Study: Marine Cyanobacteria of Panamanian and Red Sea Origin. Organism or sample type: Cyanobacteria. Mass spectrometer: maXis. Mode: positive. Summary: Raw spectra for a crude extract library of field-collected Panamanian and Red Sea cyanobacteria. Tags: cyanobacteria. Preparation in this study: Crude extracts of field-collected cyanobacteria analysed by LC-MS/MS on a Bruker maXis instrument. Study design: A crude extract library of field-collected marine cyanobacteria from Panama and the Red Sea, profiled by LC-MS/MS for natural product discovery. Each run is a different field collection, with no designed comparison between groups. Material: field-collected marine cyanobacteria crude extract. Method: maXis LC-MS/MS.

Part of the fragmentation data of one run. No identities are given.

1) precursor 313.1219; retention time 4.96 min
#1 [133.0637,7]
#2 [149.0943,9]
#3 [154.0746,6]
#4 [173.1009,7]
#5 [173.1350,7]
#6 [227.0821,36]
#7 [228.0810,11]
#8 [229.0775,6]
#9 [252.1059,7]
#10 [253.1520,8]
#11 [271.0686,4]
#12 [271.1287,13]
#13 [278.0047,4]
#14 [293.2086,7]
#15 [311.1840,8]
#16 [311.2211,7]
#17 [313.1183,100]

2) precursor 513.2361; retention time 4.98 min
#1 [162.0997,7]
#2 [165.0563,8]
#3 [185.1513,8]
#4 [195.0629,19]
#5 [213.0692,13]
#6 [237.1091,16]
#7 [259.1166,6]
#8 [259.1422,6]
#9 [281.1038,13]
#10 [283.1775,6]
#11 [299.1117,8]
#12 [323.1442,16]
#13 [341.1452,8]
#14 [367.1369,10]
#15 [409.1852,12]
#16 [413.2678,7]
#17 [497.1355,6]
#18 [513.2294,100]

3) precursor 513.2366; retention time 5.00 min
#1 [107.0866,23]
#2 [151.0739,31]
#3 [174.0806,22]
#4 [184.1244,22]
#5 [195.0645,60]
#6 [213.0757,41]
#7 [237.1110,29]
#8 [281.0958,56]
#9 [282.0986,30]
#10 [283.1068,24]
#11 [299.1085,100]
#12 [323.1465,78]
#13 [325.1485,33]
#14 [329.1819,23]
#15 [367.1313,49]
#16 [385.1458,54]
#17 [409.1770,51]
#18 [414.1104,26]

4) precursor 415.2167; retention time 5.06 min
#1 [119.0855,100]
#2 [120.0912,12]
#3 [129.0597,10]
#4 [131.1069,7]
#5 [135.0798,19]
#6 [136.0835,14]
#7 [208.1158,7]
#8 [239.1281,7]
#9 [244.1486,7]
#10 [257.1609,7]
#11 [295.1519,7]
#12 [333.2012,9]
#13 [340.3080,7]
#14 [397.1247,7]
#15 [412.6832,7]
#16 [413.2218,12]
#17 [413.2709,26]
#18 [415.2153,14]

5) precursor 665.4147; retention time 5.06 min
#1 [94.9340,5]
#2 [201.1008,5]
#3 [273.0818,3]
#4 [295.1622,5]
#5 [331.1947,6]
#6 [341.1539,5]
#7 [341.2195,4]
#8 [342.1522,4]
#9 [345.1664,4]
#10 [347.1243,3]
#11 [355.2061,4]
#12 [357.2016,3]
#13 [405.2534,3]
#14 [407.2029,5]
#15 [420.2181,3]
#16 [437.1969,8]
#17 [438.1859,4]
#18 [665.4103,100]

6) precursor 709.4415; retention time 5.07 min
#1 [97.1167,8]
#2 [317.1674,4]
#3 [321.1988,4]
#4 [341.2293,5]
#5 [347.1497,7]
#6 [353.1802,8]
#7 [381.1905,5]
#8 [383.2280,8]
#9 [389.1820,6]
#10 [416.0028,6]
#11 [437.1927,29]
#12 [438.1986,12]
#13 [454.1412,7]
#14 [533.2612,6]
#15 [552.3267,7]
#16 [627.3792,5]
#17 [707.4960,5]
#18 [709.4348,100]

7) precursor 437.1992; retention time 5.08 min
#1 [105.0709,6]
#2 [118.0696,7]
#3 [123.0415,6]
#4 [147.1142,9]
#5 [171.1213,6]
#6 [185.1529,9]
#7 [189.1289,7]
#8 [205.1283,6]
#9 [209.1218,5]
#10 [211.1084,7]
#11 [216.0365,6]
#12 [295.2919,6]
#13 [303.1164,10]
#14 [341.1503,6]
#15 [357.1980,9]
#16 [371.1917,5]
#17 [435.2094,8]
#18 [437.1935,100]

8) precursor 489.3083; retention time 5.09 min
#1 [95.0832,5]
#2 [155.1005,4]
#3 [158.0989,3]
#4 [204.0296,5]
#5 [218.1052,4]
#6 [225.0757,6]
#7 [240.1250,4]
#8 [291.1286,4]
#9 [331.1788,4]
#10 [348.1499,3]
#11 [389.2002,4]
#12 [445.2777,4]
#13 [487.2378,6]
#14 [487.3223,9]
#15 [489.3021,100]

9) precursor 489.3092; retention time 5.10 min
#1 [145.0434,7]
#2 [171.1232,4]
#3 [174.1019,4]
#4 [305.1635,4]
#5 [307.1575,3]
#6 [331.1741,10]
#7 [349.1856,4]
#8 [363.2397,3]
#9 [391.2499,3]
#10 [445.2784,3]
#11 [487.3178,15]
#12 [489.3022,100]

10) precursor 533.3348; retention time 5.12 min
#1 [156.1628,6]
#2 [160.0664,6]
#3 [161.0953,4]
#4 [207.0935,5]
#5 [223.1393,5]
#6 [331.1867,4]
#7 [376.2167,8]
#8 [531.3005,4]
#9 [533.3305,100]

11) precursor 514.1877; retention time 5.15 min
#1 [75.0870,4]
#2 [110.0340,3]
#3 [138.0487,3]
#4 [216.0280,4]
#5 [226.1346,4]
#6 [240.0818,11]
#7 [252.1199,5]
#8 [262.0992,4]
#9 [280.1176,11]
#10 [281.1276,5]
#11 [285.1269,4]
#12 [317.1408,4]
#13 [331.1879,5]
#14 [372.2265,3]
#15 [413.2569,4]
#16 [426.1252,4]
#17 [451.2695,5]
#18 [514.1821,100]

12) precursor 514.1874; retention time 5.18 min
#1 [111.9764,10]
#2 [165.1227,8]
#3 [181.0679,7]
#4 [185.1462,9]
#5 [191.1420,7]
#6 [219.1448,6]
#7 [240.0869,6]
#8 [246.0262,8]
#9 [262.1076,12]
#10 [271.1319,6]
#11 [280.1138,10]
#12 [281.1354,5]
#13 [299.1204,5]
#14 [331.1936,7]
#15 [365.1962,7]
#16 [426.1190,5]
#17 [512.2042,8]
#18 [514.1808,100]

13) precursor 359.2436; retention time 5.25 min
#1 [157.1006,6]
#2 [163.1124,11]
#3 [177.1329,6]
#4 [179.1019,6]
#5 [185.1285,10]
#6 [200.1570,6]
#7 [209.1269,8]
#8 [227.1405,7]
#9 [227.1884,7]
#10 [265.1473,7]
#11 [265.1954,14]
#12 [284.2325,7]
#13 [299.1527,8]
#14 [321.2766,7]
#15 [343.2257,9]
#16 [349.1700,10]
#17 [357.1288,8]
#18 [359.2392,100]

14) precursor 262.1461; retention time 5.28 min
#1 [169.0896,11]
#2 [173.1009,7]
#3 [176.0695,8]
#4 [177.0772,15]
#5 [177.1248,7]
#6 [178.0883,5]
#7 [190.0847,11]
#8 [195.9951,8]
#9 [202.0726,6]
#10 [204.0708,6]
#11 [218.0823,14]
#12 [219.0859,20]
#13 [220.1304,13]
#14 [221.1330,5]
#15 [230.0815,7]
#16 [255.1228,7]
#17 [262.1434,100]

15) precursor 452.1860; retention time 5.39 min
#1 [121.1044,6]
#2 [131.0894,6]
#3 [132.0394,5]
#4 [141.0748,6]
#5 [163.1139,5]
#6 [177.1261,5]
#7 [200.1404,6]
#8 [209.0753,6]
#9 [219.0703,5]
#10 [237.0827,8]
#11 [244.0836,6]
#12 [251.0963,6]
#13 [279.1797,6]
#14 [312.7608,6]
#15 [355.1857,9]
#16 [373.1765,6]
#17 [450.2062,5]
#18 [452.1812,100]

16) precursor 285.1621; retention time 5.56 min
#1 [91.0565,15]
#2 [115.0563,26]
#3 [117.0695,100]
#4 [129.0724,25]
#5 [131.0843,73]
#6 [146.9866,16]
#7 [163.1456,23]
#8 [173.1338,39]
#9 [175.1492,43]
#10 [183.0867,19]
#11 [184.1697,15]
#12 [193.1037,31]
#13 [211.0880,50]
#14 [212.0921,23]
#15 [243.1089,24]
#16 [249.2245,15]
#17 [253.1349,33]
#18 [265.0958,16]

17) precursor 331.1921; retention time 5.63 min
#1 [117.0727,77]
#2 [118.0874,50]
#3 [129.0710,65]
#4 [130.0798,65]
#5 [145.0952,70]
#6 [175.1120,51]
#7 [183.0549,74]
#8 [191.1090,100]
#9 [193.0807,51]
#10 [241.1277,51]
#11 [246.1567,62]
#12 [269.1393,70]
#13 [271.1669,66]
#14 [275.1065,60]
#15 [287.1683,68]
#16 [290.0663,68]
#17 [306.9113,72]
#18 [329.2354,59]

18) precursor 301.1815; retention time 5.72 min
#1 [105.0686,5]
#2 [107.0881,4]
#3 [117.0679,7]
#4 [147.1145,6]
#5 [155.0413,5]
#6 [155.0922,6]
#7 [159.1115,8]
#8 [185.1313,5]
#9 [189.0643,5]
#10 [201.1659,6]
#11 [205.1186,4]
#12 [209.1329,8]
#13 [225.0850,7]
#14 [247.0893,5]
#15 [271.1365,6]
#16 [279.0945,8]
#17 [297.1002,8]
#18 [301.1771,100]

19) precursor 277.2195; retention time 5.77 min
#1 [91.0525,11]
#2 [119.0851,16]
#3 [121.1001,29]
#4 [122.1365,9]
#5 [131.0833,11]
#6 [133.0999,9]
#7 [135.1163,24]
#8 [147.1141,8]
#9 [149.1337,20]
#10 [159.1162,11]
#11 [163.1485,14]
#12 [213.1585,10]
#13 [217.1569,12]
#14 [219.1668,8]
#15 [235.1693,13]
#16 [259.2048,12]
#17 [275.2040,18]
#18 [277.2161,100]

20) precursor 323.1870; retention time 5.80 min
#1 [129.0708,6]
#2 [136.1344,7]
#3 [147.1170,7]
#4 [157.1474,7]
#5 [162.1181,9]
#6 [171.1173,5]
#7 [184.0996,6]
#8 [185.0864,7]
#9 [191.1033,24]
#10 [203.1799,6]
#11 [213.1606,7]
#12 [219.1742,6]
#13 [235.0970,15]
#14 [277.1435,6]
#15 [304.2395,10]
#16 [305.2477,7]
#17 [321.1727,6]
#18 [323.1823,100]

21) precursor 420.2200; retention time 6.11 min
#1 [105.0695,6]
#2 [109.0638,7]
#3 [129.0659,9]
#4 [130.0728,7]
#5 [133.1037,8]
#6 [139.0031,6]
#7 [146.0595,7]
#8 [155.0831,6]
#9 [199.1106,6]
#10 [205.0997,10]
#11 [286.0760,6]
#12 [325.2346,6]
#13 [360.1912,69]
#14 [361.1947,25]
#15 [362.1985,7]
#16 [370.7005,7]
#17 [384.1650,7]
#18 [420.2145,100]

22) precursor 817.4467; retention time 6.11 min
#1 [201.1245,4]
#2 [272.0635,4]
#3 [320.1943,5]
#4 [360.1937,49]
#5 [361.1956,21]
#6 [362.1969,6]
#7 [369.2392,7]
#8 [381.1694,4]
#9 [393.1434,4]
#10 [416.2499,6]
#11 [420.1421,4]
#12 [420.2141,100]
#13 [421.2160,25]
#14 [422.1715,4]
#15 [422.2231,4]
#16 [423.1436,4]
#17 [434.2056,5]
#18 [494.2317,3]

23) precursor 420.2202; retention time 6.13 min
#1 [105.0665,9]
#2 [131.0520,13]
#3 [143.0856,8]
#4 [147.0774,9]
#5 [159.0780,11]
#6 [169.0845,10]
#7 [171.1252,8]
#8 [173.0916,10]
#9 [254.1657,9]
#10 [320.2030,10]
#11 [331.1580,10]
#12 [349.1623,9]
#13 [359.2236,9]
#14 [360.1927,80]
#15 [361.1952,31]
#16 [362.1980,9]
#17 [417.2564,8]
#18 [420.2148,100]

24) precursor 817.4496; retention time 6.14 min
#1 [210.0283,6]
#2 [213.0481,5]
#3 [360.1927,51]
#4 [361.1955,8]
#5 [362.2021,8]
#6 [385.2363,6]
#7 [417.2721,12]
#8 [418.2567,11]
#9 [420.2141,100]
#10 [421.2162,24]
#11 [422.2212,6]
#12 [423.2333,7]
#13 [425.1748,7]
#14 [425.2235,7]
#15 [427.2423,6]
#16 [434.2028,11]
#17 [485.2790,5]
#18 [629.2480,5]

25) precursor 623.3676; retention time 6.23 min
#1 [187.1543,5]
#2 [206.1318,4]
#3 [209.1186,6]
#4 [251.1248,5]
#5 [277.1977,5]
#6 [291.2108,7]
#7 [315.1934,100]
#8 [316.1952,12]
#9 [317.2009,7]
#10 [331.1652,12]
#11 [333.2086,12]
#12 [334.2132,4]
#13 [349.1673,6]
#14 [350.1740,5]
#15 [361.0846,5]
#16 [367.1814,10]
#17 [554.3392,6]
#18 [623.3658,9]

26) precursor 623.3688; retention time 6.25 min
#1 [207.0946,5]
#2 [208.1045,5]
#3 [231.1537,4]
#4 [287.1573,4]
#5 [291.1913,4]
#6 [315.1935,100]
#7 [316.1970,32]
#8 [317.1967,5]
#9 [329.1972,4]
#10 [331.1573,15]
#11 [332.1628,4]
#12 [332.2159,4]
#13 [333.2025,16]
#14 [334.2076,4]
#15 [335.2127,5]
#16 [336.2471,4]
#17 [349.1700,12]
#18 [623.3620,23]

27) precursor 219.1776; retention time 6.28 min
#1 [56.9191,9]
#2 [111.0858,9]
#3 [121.0674,5]
#4 [131.0873,11]
#5 [155.0439,8]
#6 [162.1057,8]
#7 [175.1472,8]
#8 [176.1019,9]
#9 [217.0742,5]
#10 [219.1743,100]

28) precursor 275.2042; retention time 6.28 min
#1 [94.0718,14]
#2 [95.0911,18]
#3 [105.0687,25]
#4 [109.0978,15]
#5 [117.0678,17]
#6 [119.0872,31]
#7 [121.1001,22]
#8 [131.0847,17]
#9 [133.1000,29]
#10 [135.1152,15]
#11 [147.1168,23]
#12 [149.0950,14]
#13 [149.1342,38]
#14 [159.1201,18]
#15 [183.1719,14]
#16 [219.1739,100]
#17 [220.1755,22]
#18 [257.1907,41]

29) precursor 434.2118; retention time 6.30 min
#1 [120.0925,6]
#2 [169.0458,5]
#3 [207.1046,9]
#4 [265.1059,4]
#5 [267.1236,6]
#6 [275.1994,9]
#7 [309.1779,6]
#8 [328.1291,6]
#9 [333.1686,5]
#10 [334.1889,9]
#11 [339.2130,5]
#12 [349.1758,9]
#13 [351.1420,5]
#14 [354.1590,5]
#15 [415.2428,9]
#16 [415.2818,8]
#17 [432.2325,5]
#18 [434.2072,100]

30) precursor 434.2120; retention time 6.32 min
#1 [98.9858,4]
#2 [109.0673,4]
#3 [120.0555,4]
#4 [121.1038,6]
#5 [134.0958,4]
#6 [185.1383,4]
#7 [200.1322,4]
#8 [226.1141,4]
#9 [253.0796,5]
#10 [305.1303,3]
#11 [323.3160,4]
#12 [327.1824,4]
#13 [331.1599,5]
#14 [336.2444,5]
#15 [338.2121,5]
#16 [367.1779,7]
#17 [425.2421,4]
#18 [434.2077,100]
